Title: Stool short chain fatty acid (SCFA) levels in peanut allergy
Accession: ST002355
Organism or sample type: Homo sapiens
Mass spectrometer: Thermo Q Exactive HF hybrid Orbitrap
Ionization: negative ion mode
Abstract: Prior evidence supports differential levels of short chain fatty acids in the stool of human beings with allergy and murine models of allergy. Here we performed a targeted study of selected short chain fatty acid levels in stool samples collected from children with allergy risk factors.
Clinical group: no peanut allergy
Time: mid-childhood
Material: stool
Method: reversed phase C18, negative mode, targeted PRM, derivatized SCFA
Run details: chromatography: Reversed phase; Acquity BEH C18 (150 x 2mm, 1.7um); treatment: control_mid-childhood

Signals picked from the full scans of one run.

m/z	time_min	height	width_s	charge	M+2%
310.1570	7.32	1.6e4	4	-	-
175.0179	7.32	9.0e3	64	-	-
183.0067	7.32	6.6e3	31	-	-
309.8796	7.32	6.6e3	9	-	-
285.0367	7.32	6.1e3	4	-	-
296.0208	7.33	1.2e4	3	-	-
191.0189	7.33	6.9e3	4	-	-
209.9207	7.33	1.2e4	3	-	-
240.9105	7.33	6.1e3	5	-	-
233.0042	7.35	7.9e3	19	-	-
332.9221	7.35	5.9e3	13	-	-
221.8421	7.35	9.9e3	60	-	-
399.9199	7.35	9.5e3	67	-	-
190.9930	7.36	1.0e4	12	-	-
396.2082	7.36	6.0e3	1	-	-
194.8551	7.36	5.9e3	4	-	-
209.9206	7.37	1.2e4	1	-	-
288.9365	7.37	6.3e3	5	-	-
332.1212	7.38	2.1e4	3	-	-
189.8883	7.38	6.1e3	7	-	-
333.9381	7.38	6.0e3	25	-	-
230.8997	7.38	5.9e3	7	-	-
359.1402	7.38	1.8e4	4	-	-
227.0108	7.38	1.0e4	64	-	-
235.8614	7.39	2.3e4	4	-	-
170.9866	7.39	1.3e4	3	-	-
174.9141	7.39	9.3e3	4	-	-
207.8773	7.39	8.3e3	6	-	-
393.0352	7.39	6.7e3	2	-	-
326.9037	7.39	6.4e3	6	-	-
264.9873	7.39	6.1e3	1	-	-
297.0003	7.39	5.9e3	11	-	-
220.9125	7.39	1.5e4	67	-	-
485.1932	7.39	1.2e4	2	-	-
439.1876	7.39	1.1e4	2	-	-
334.1182	7.39	8.1e3	3	-	-
186.8873	7.39	6.6e3	11	-	-
185.0271	7.39	6.1e3	4	-	-
311.0161	7.39	6.0e3	11	-	-
190.9926	7.40	8.1e3	4	-	-
293.1256	7.41	9.1e3	3	-	-
207.0506	7.41	5.9e3	5	-	-
235.9899	7.41	2.3e4	2	-	-
209.9207	7.41	1.3e4	4	-	-
159.9809	7.42	1.1e4	59	-	-
265.9106	7.42	2.1e4	68	-	-
174.9966	7.42	1.3e4	11	-	-
340.0221	7.43	6.2e3	3	-	-
355.0036	7.43	6.1e3	12	-	-
235.8612	7.43	2.3e4	3	-	-
202.9178	7.43	6.1e3	2	-	-
288.9366	7.43	6.0e3	10	-	-
221.0238	7.43	6.0e3	6	-	-
191.0190	7.44	7.5e3	3	-	-
210.0515	7.45	1.7e4	3	-	-
325.0977	7.45	7.6e3	2	-	-
168.9802	7.45	6.6e3	10	-	-
365.0078	7.45	6.1e3	8	-	-
361.0130	7.45	6.0e3	6	-	-
235.9900	7.46	2.3e4	2	-	-
190.9929	7.46	9.2e3	2	-	-
178.0250	7.46	6.5e3	3	-	-
319.0222	7.46	5.9e3	9	-	-
190.0010	7.46	5.9e3	3	-	-
185.0271	7.47	5.8e3	3	-	-
309.8564	7.47	1.4e4	66	-	-
207.8771	7.47	8.6e3	4	-	-
191.0184	7.47	6.9e3	2	-	-
235.8610	7.48	2.3e4	4	-	-
174.9140	7.48	1.0e4	6	-	-
166.9259	7.48	8.6e3	62	-	-
155.0116	7.48	8.4e3	24	-	-
192.8898	7.48	6.5e3	14	-	-
295.0410	7.48	6.0e3	3	-	-
209.9208	7.48	1.3e4	9	-	-
191.0191	7.48	7.5e3	4	-	-
235.1200	7.49	8.0e3	2	-	-
226.9272	7.49	7.1e3	13	-	-
217.0125	7.49	6.3e3	34	-	-
229.9370	7.50	6.5e3	19	-	-
168.9909	7.50	6.5e3	16	-	-
286.0834	7.50	6.7e3	2	-	-
264.9872	7.50	6.2e3	3	-	-
326.9038	7.50	6.1e3	10	-	-
190.9927	7.51	9.6e3	1	-	-
319.1664	7.52	5.9e3	1	-	-
233.0041	7.52	9.1e3	8	-	-
256.9854	7.52	6.5e3	10	-	-
256.8463	7.52	6.0e3	18	-	-
158.0813	7.52	5.9e3	8	-	-
318.8749	7.53	6.3e3	10	-	-
184.8949	7.53	7.7e3	53	-	-
311.8750	7.54	6.1e3	2	-	-
170.9866	7.54	1.4e4	8	-	-
254.8920	7.54	5.9e3	21	-	-
191.0186	7.55	6.6e3	4	-	-
353.0245	7.55	5.9e3	7	-	-
215.0131	7.56	7.4e3	6	-	-
158.8922	7.56	6.7e3	29	-	-
168.9910	7.56	6.5e3	10	-	-
